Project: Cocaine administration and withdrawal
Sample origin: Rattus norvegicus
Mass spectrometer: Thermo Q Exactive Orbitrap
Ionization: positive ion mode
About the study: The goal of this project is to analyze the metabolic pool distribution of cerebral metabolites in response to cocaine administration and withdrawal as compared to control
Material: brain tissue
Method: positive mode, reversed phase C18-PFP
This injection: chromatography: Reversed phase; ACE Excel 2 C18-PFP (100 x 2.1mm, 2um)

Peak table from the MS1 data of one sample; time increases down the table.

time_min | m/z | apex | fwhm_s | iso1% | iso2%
0.51 | 146.2 | 1.1e6 | 4 | - | -
0.55 | 180.9 | 2.1e5 | 4 | - | -
0.55 | 164.8 | 1.5e6 | 4 | - | -
0.55 | 105.1 | 9.9e5 | 4 | 13 | -
0.55 | 138.0 | 5.1e5 | 4 | - | -
0.55 | 232.8 | 5.1e5 | 4 | - | -
0.55 | 178.9 | 4.3e5 | 4 | - | -
0.55 | 166.1 | 4.0e5 | 4 | - | -
0.55 | 220.9 | 3.5e5 | 4 | 19 | -
0.55 | 219.9 | 3.3e5 | 4 | - | -
0.55 | 233.9 | 1.7e5 | 4 | - | -
0.56 | 123.0 | 5.9e6 | 4 | 15 | 15
0.56 | 150.9 | 3.4e6 | 4 | 17 | 18
0.56 | 136.9 | 2.6e6 | 4 | - | -
0.56 | 218.8 | 1.0e6 | 4 | - | -
0.56 | 119.1 | 7.1e5 | 4 | 16 | 28
0.56 | 166.9 | 6.5e5 | 4 | - | -
0.56 | 133.0 | 4.6e5 | 4 | 19 | 27
0.56 | 89.2 | 3.7e5 | 3 | - | -
0.56 | 234.8 | 2.2e5 | 4 | 27 | 18
0.56 | 246.8 | 1.8e5 | 4 | - | -
0.56 | 149.0 | 1.7e5 | 4 | - | -
0.57 | 103.3 | 7.4e5 | 4 | - | -
0.57 | 138.9 | 6.7e5 | 4 | - | -
0.58 | 147.1 | 3.9e6 | 2 | 8 | -
0.63 | 168.9 | 7.0e5 | 3 | - | -
0.63 | 191.0 | 5.0e5 | 3 | - | -
0.63 | 107.0 | 4.9e5 | 3 | - | -
0.63 | 207.0 | 3.2e5 | 3 | 13 | 22
0.63 | 274.9 | 2.4e5 | 3 | - | -
0.63 | 342.8 | 2.1e5 | 2 | - | -
0.63 | 494.7 | 1.8e5 | 2 | 19 | -
0.63 | 358.9 | 1.6e5 | 2 | - | -
0.63 | 194.1 | 3.6e5 | 3 | - | -
0.63 | 178.2 | 1.5e5 | 3 | - | -
0.64 | 213.1 | 3.9e5 | 1 | - | -
0.64 | 197.2 | 1.8e5 | 1 | - | -
0.65 | 104.2 | 2.1e7 | 1 | 6 | 6
0.65 | 175.2 | 5.9e6 | 2 | 9 | -
0.65 | 156.2 | 1.5e6 | 4 | 9 | -
0.65 | 222.1 | 2.4e5 | 1 | - | -
0.65 | 266.2 | 2.0e5 | 2 | - | -
0.65 | 133.2 | 4.8e5 | 2 | - | -
0.65 | 224.2 | 1.8e5 | 1 | - | -
0.65 | 142.1 | 1.5e5 | 1 | - | -
0.66 | 90.1 | 2.2e7 | 2 | 4 | -
0.66 | 179.0 | 3.1e5 | 1 | - | -
0.66 | 215.1 | 2.7e5 | 1 | - | -
0.66 | 367.2 | 2.3e5 | 2 | - | -
0.66 | 398.9 | 2.1e5 | 1 | - | -
0.66 | 184.1 | 4.6e6 | 2 | 6 | -
0.66 | 216.1 | 6.1e5 | 2 | 9 | -
0.66 | 134.2 | 3.3e5 | 2 | - | -
0.67 | 162.2 | 5.3e6 | 1 | 9 | -
0.67 | 120.1 | 3.3e6 | 2 | - | -
0.67 | 277.1 | 4.0e5 | 1 | - | -
0.68 | 258.2 | 6.2e6 | 2 | 10 | 2
0.68 | 306.9 | 2.5e5 | 2 | - | -
0.68 | 132.2 | 2.4e5 | 2 | - | -
0.68 | 294.8 | 2.2e5 | 2 | - | -
0.68 | 270.0 | 2.1e5 | 2 | - | -
0.68 | 265.1 | 2.1e5 | 2 | - | -
0.68 | 148.1 | 1.7e7 | 2 | 6 | 2
0.68 | 334.7 | 9.0e5 | 3 | 9 | -
0.68 | 198.1 | 7.8e5 | 3 | 10 | -
0.68 | 207.8 | 5.5e5 | 1 | - | -
0.68 | 327.7 | 4.8e5 | 2 | 11 | -
0.68 | 180.1 | 1.6e5 | 2 | - | -
0.69 | 334.0 | 2.9e5 | 2 | - | -
0.70 | 166.1 | 2.0e6 | 2 | 6 | 7
0.70 | 121.2 | 6.6e5 | 2 | 9 | 4
0.70 | 169.2 | 5.0e5 | 2 | - | -
0.70 | 170.1 | 4.1e5 | 3 | 19 | -
0.70 | 118.2 | 4.0e5 | 2 | 15 | -
0.70 | 252.1 | 2.3e5 | 3 | 14 | 4
0.70 | 349.9 | 1.8e5 | 2 | 17 | -
0.70 | 248.1 | 1.7e5 | 2 | 19 | -
0.70 | 205.2 | 2.3e5 | 3 | - | -
0.70 | 202.0 | 1.7e5 | 3 | - | -
0.70 | 188.0 | 1.5e5 | 3 | - | -
0.71 | 286.0 | 1.2e6 | 2 | 10 | -
0.71 | 278.9 | 9.4e5 | 2 | 12 | 4
0.71 | 285.2 | 2.8e5 | 2 | - | -
0.71 | 465.7 | 1.7e5 | 2 | 24 | 8
0.72 | 146.2 | 6.9e5 | 2 | - | -
0.72 | 222.0 | 2.9e5 | 5 | 15 | -
0.72 | 282.2 | 2.1e5 | 2 | - | -
0.72 | 99.1 | 4.9e5 | 3 | 3 | -
0.72 | 131.1 | 2.9e5 | 2 | - | -
0.72 | 127.1 | 2.5e5 | 2 | 10 | 16
0.72 | 153.0 | 2.4e5 | 3 | - | -
0.72 | 360.0 | 2.0e5 | 4 | 18 | -
0.72 | 538.6 | 1.8e5 | 3 | 21 | 8
0.73 | 191.0 | 1.5e6 | 2 | 4 | 2
0.73 | 104.2 | 1.1e6 | 2 | 6 | -
0.73 | 440.8 | 1.1e6 | 2 | 14 | 4
0.73 | 782.7 | 6.4e5 | 2 | 26 | 11
0.73 | 173.1 | 3.9e5 | 4 | - | -
0.73 | 310.1 | 3.9e5 | 2 | 12 | 4
0.73 | 514.9 | 2.6e5 | 3 | 22 | 6
